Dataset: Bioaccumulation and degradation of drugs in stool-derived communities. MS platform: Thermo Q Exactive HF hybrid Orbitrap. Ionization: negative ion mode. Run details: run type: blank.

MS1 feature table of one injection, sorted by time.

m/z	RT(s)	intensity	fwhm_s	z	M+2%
295.0411	123	2.1e4	3	-	-
197.9628	124	1.8e5	16	-	-
239.0664	124	4.2e4	2	-	-
249.0953	124	2.5e4	1	-	-
371.1570	124	5.7e4	6	-	-
169.0864	124	2.7e4	7	-	-
301.0480	124	2.2e4	2	-	-
185.0024	124	2.1e4	4	-	-
342.8355	124	2.1e4	4	-	-
248.9604	125	6.5e4	16	-	-
222.9995	125	3.0e4	7	-	-
285.0310	125	6.8e4	9	-	-
377.8130	125	2.5e4	5	-	-
119.0243	125	2.5e4	9	-	-
184.8761	125	2.3e4	4	-	-
112.9620	125	1.9e5	5	-	-
103.9757	125	3.0e4	9	-	-
143.0706	125	2.8e4	13	-	-
399.0102	125	2.7e4	5	-	-
369.0193	125	2.6e4	3	-	-
297.0366	125	2.6e4	4	-	-
233.0041	125	2.5e4	3	-	-
215.0093	125	2.2e4	4	-	-
126.0189	125	2.1e4	5	-	-
191.9279	125	4.6e4	13	-	-
397.0303	125	2.3e4	2	-	-
274.9963	125	2.1e4	4	-	-
357.1413	126	6.6e4	5	-	-
316.8744	126	4.6e4	13	-	-
153.8993	126	4.6e4	23	-	-
119.0162	126	3.8e4	18	-	-
136.8938	126	3.5e4	23	-	-
119.0535	126	2.9e4	7	-	-
339.1999	126	2.7e4	2	-	-
244.9855	126	2.6e4	2	-	-
189.0400	126	7.8e4	12	-	-
125.0048	126	4.8e4	25	-	-
317.0430	126	2.4e4	3	-	-
118.9257	126	2.4e4	2	-	-
294.8306	126	2.1e4	4	-	-
235.0197	126	2.7e4	17	-	-
126.0301	126	2.4e4	4	-	-
237.8709	126	2.3e4	3	-	-
502.7614	126	2.2e4	2	-	-
159.0292	127	6.5e4	4	-	-
199.8865	127	5.2e4	20	-	-
156.0296	127	2.4e4	2	-	-
190.0504	127	2.1e4	3	-	-
233.1041	127	2.1e4	4	-	-
89.0235	127	2.6e5	15	-	-
146.9652	127	2.5e5	21	-	-
165.0220	127	1.4e5	20	-	-
190.9771	127	4.5e4	12	-	-
274.8904	127	4.4e4	12	-	-
146.9706	127	3.3e4	12	-	-
69.0053	127	2.6e4	15	-	-
210.9997	127	2.6e4	7	-	-
287.0129	127	2.5e4	2	-	-
321.9033	127	2.5e4	6	-	-
337.0126	127	2.4e4	5	-	-
157.0694	127	2.3e4	3	-	-
400.7919	127	2.1e4	2	-	-
186.9335	127	2.1e4	6	-	-
190.9746	127	4.1e4	9	-	-
122.9748	127	3.5e4	34	-	-
105.0185	127	3.5e4	7	-	-
153.0299	127	2.9e4	16	-	-
251.0143	127	2.3e4	6	-	-
252.9941	127	2.2e4	3	-	-
308.8640	128	2.6e4	4	-	-
149.0023	128	2.9e4	8	-	-
343.0211	128	2.3e4	4	-	-
87.0079	128	1.7e5	41	-	-
190.8784	128	4.1e4	8	-	-
240.8706	128	3.0e4	11	-	-
404.8463	128	2.4e4	2	-	-
187.8146	128	2.4e4	3	-	-
164.8315	128	2.1e4	5	-	-
196.8940	129	7.4e4	22	-	-
129.9750	129	7.2e4	15	-	-
273.8912	129	7.0e4	16	-	-
137.9859	129	7.0e4	10	-	-
61.9784	129	3.9e4	12	-	-
164.9564	129	3.8e4	7	-	-
390.8373	129	3.7e4	3	-	-
124.9542	129	3.6e4	4	-	-
109.0287	129	3.3e4	14	-	-
134.9137	129	3.1e4	7	-	-
476.7375	129	3.0e4	2	-	-
184.0069	129	2.8e4	5	-	-
185.0815	129	2.2e4	9	-	-
208.9343	129	1.2e5	5	-	-
160.8780	129	6.7e4	7	-	-
232.8786	129	6.0e4	6	-	-
210.9688	129	4.7e4	7	-	-
332.8043	129	4.1e4	7	-	-
224.9082	129	2.7e4	2	-	-
289.8854	129	2.7e4	7	-	-
254.9186	129	2.7e4	4	-	-
256.9206	129	2.6e4	10	-	-
267.8743	129	2.4e4	3	-	-
146.0243	129	2.2e4	4	-	-
286.9510	129	9.6e4	6	-	-
172.9574	129	9.3e4	8	-	-
210.9311	129	5.3e4	6	-	-
208.9731	129	4.8e4	6	-	-
247.0823	129	4.8e4	5	-	-
114.9333	129	4.6e4	19	-	-
98.9059	129	3.6e4	22	-	-
235.9534	129	2.9e4	7	-	-
419.0323	129	2.7e4	2	-	-
445.0308	129	2.2e4	3	-	-
254.9897	130	2.6e4	4	-	-
285.0170	130	2.5e4	2	-	-
188.9122	130	2.1e4	2	-	-
408.8233	130	1.1e5	35	-	-
335.8913	130	1.0e5	77	-	-
326.9034	130	9.1e4	29	-	-
272.8829	130	4.8e4	14	-	-
123.9012	130	3.3e4	17	-	-
142.9954	130	2.9e4	10	-	-
173.0814	130	2.6e4	15	-	-
102.9559	130	1.5e5	12	-	-
385.8737	130	9.5e4	37	-	-
218.9631	130	4.5e4	5	-	-
190.8813	130	3.8e4	3	-	-
288.9468	130	2.9e4	5	-	-
143.0343	130	2.7e4	4	-	-
171.1021	130	2.0e4	2	-	-
104.9530	131	6.7e4	7	-	-
342.8772	131	4.3e4	6	-	-
223.9084	131	3.5e4	29	-	-
169.0865	131	2.0e4	1	-	-
376.8126	131	1.6e5	20	1	42
398.7944	131	7.0e4	9	-	-
174.9556	131	6.5e4	7	-	-
262.8539	131	5.9e4	5	-	-
178.9037	131	5.3e4	9	-	-
424.7972	131	4.0e4	13	-	-
69.0055	131	3.0e4	3	-	-
115.0028	131	2.9e4	4	-	-
400.7918	131	2.3e4	2	-	-
94.9941	131	2.3e5	5	-	-
197.8894	131	1.3e5	37	-	-
142.9811	131	8.3e4	5	-	-
339.8384	131	8.2e4	23	-	-
94.9161	131	4.3e4	4	-	-
215.0326	131	3.6e4	10	-	-
139.9982	131	3.3e4	25	-	-
138.8594	131	3.0e4	5	-	-
332.8485	131	2.5e4	8	-	-
113.0075	131	1.8e5	4	-	-
330.8071	131	1.3e5	12	-	-
248.8871	131	1.3e5	19	-	-
325.8624	131	1.1e5	6	-	-
375.8446	131	5.1e4	15	-	-
366.7836	131	5.0e4	2	-	-
250.8840	131	4.4e4	4	-	-
168.8357	131	4.0e4	4	-	-
77.0035	131	3.7e4	29	-	-
190.9320	131	3.3e4	5	-	-
388.7657	131	2.6e4	5	-	-
78.9581	131	2.6e4	4	-	-
374.8168	131	2.5e4	6	-	-
375.8157	131	2.3e4	4	-	-
86.0239	131	2.2e4	1	-	-
188.8612	132	6.9e4	4	-	-
130.8744	132	5.6e4	3	-	-
368.7810	132	5.3e4	3	-	-
118.9300	132	3.3e4	7	-	-
170.9436	132	8.5e4	10	-	-
320.7782	132	8.0e4	2	-	-
316.8331	132	6.2e4	1	-	-
145.8614	132	3.6e4	2	-	-
190.8581	132	3.4e4	4	-	-
92.0061	133	1.2e5	76	-	-
263.8895	133	9.6e4	3	-	-
117.0742	133	5.8e4	14	-	-
273.8273	133	5.7e4	2	-	-
357.8803	133	4.4e4	2	-	-
121.0287	133	2.4e5	21	-	-
299.8661	133	2.1e5	3	-	-
72.9422	133	1.4e5	2	-	-
223.0287	133	1.4e5	3	-	-
130.9954	133	1.3e5	3	-	-
217.8652	133	1.2e5	3	-	-
346.6710	133	1.0e5	2	-	-
299.0158	133	7.7e4	6	-	-
223.8997	133	7.1e4	3	-	-
215.8766	133	6.0e4	4	-	-
232.8534	133	5.4e4	3	-	-
128.9983	133	2.1e5	2	-	-
70.9451	133	2.0e5	3	-	-
221.9025	133	2.0e5	3	-	-
225.0258	133	1.7e5	2	-	-
209.8335	133	1.7e5	2	-	-
203.7986	133	1.5e5	2	-	-
172.8420	133	1.5e5	2	-	-
155.8650	133	1.4e5	2	-	-
150.8859	133	1.4e5	2	-	-
